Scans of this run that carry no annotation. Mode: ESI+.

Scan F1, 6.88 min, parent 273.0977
strong (>30%): 213.0354
medium (5-30%): 90.0434 203.0713 228.2280 245.1560 255.2186
weak (<5%): 227.2066

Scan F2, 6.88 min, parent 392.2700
strong (>30%): 292.2408
medium (5-30%): 99.0716 295.2339 329.2299 374.3200
weak (<5%): 347.2496

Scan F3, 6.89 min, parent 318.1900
strong (>30%): 171.1396 237.1941 301.2769
medium (5-30%): 97.1207 111.1400 113.0932 127.1629 169.1288 234.1830 255.2614 273.1629 283.2477 286.2099 300.2191

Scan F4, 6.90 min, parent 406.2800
strong (>30%): 304.1985 343.1555 360.2109 361.2151 378.3628 388.3136 389.2280
medium (5-30%): 99.0444 157.0274 276.2319 306.2040 370.3776 371.2838 374.1416

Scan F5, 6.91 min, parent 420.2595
strong (>30%): 318.2701 375.2956 392.3607 402.3412 403.3008
medium (5-30%): 123.1435 292.3276 317.3036 341.3772 343.3403 344.3320 357.2926 385.3290 388.3492

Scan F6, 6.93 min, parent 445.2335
strong (>30%): 413.2328 427.4076 429.1647
medium (5-30%): 239.1610 255.2106 329.2710 357.3552 376.4175 377.3163 382.3866 385.2662 387.3625 400.3372 428.4920

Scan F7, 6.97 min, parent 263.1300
strong (>30%): 149.0597
medium (5-30%): 113.0597 177.0910 189.0910 189.1275 217.1222 235.1328 245.1172 263.1278
weak (<5%): 121.0284 201.1273 245.1539

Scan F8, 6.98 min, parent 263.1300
strong (>30%): 149.0559 189.0993 235.1506 245.1899
medium (5-30%): 113.0671 132.1485 141.0909 177.0942 201.1591 203.1313 205.1893 217.1784 221.1638 227.2051

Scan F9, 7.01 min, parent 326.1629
strong (>30%): 243.1548 281.1896 294.2386 308.1891 309.2200
medium (5-30%): 179.0580 207.2044 242.2127 266.2338 268.1406 280.2592 284.3176 291.2323 298.2622

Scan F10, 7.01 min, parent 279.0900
strong (>30%): 261.2092
medium (5-30%): 123.1019 149.0294 164.0929 181.1482 193.1895 205.1159 219.2165 221.1474 233.1889 243.2784 247.1807
weak (<5%): 139.1426 223.2363

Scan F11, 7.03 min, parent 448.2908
strong (>30%): 283.1804 403.2345
medium (5-30%): 99.0405 112.9796 123.1190 318.3209 369.3577 385.1536 402.4646 413.2952 416.3062 430.3621 431.3568 432.2589

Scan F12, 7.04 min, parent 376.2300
strong (>30%): 135.0804 191.1068 209.1171
medium (5-30%): 100.1122 161.0962 292.2021 293.1863 302.1866 358.2477

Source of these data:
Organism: Homo sapiens
MS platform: LTQ Orbitrap Velos
Preparation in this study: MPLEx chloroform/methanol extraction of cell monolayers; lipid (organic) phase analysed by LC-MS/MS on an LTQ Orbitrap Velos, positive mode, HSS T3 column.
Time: 0 h
Treatment: icMERS-CoV infection
Material: primary human airway epithelial cells
Method: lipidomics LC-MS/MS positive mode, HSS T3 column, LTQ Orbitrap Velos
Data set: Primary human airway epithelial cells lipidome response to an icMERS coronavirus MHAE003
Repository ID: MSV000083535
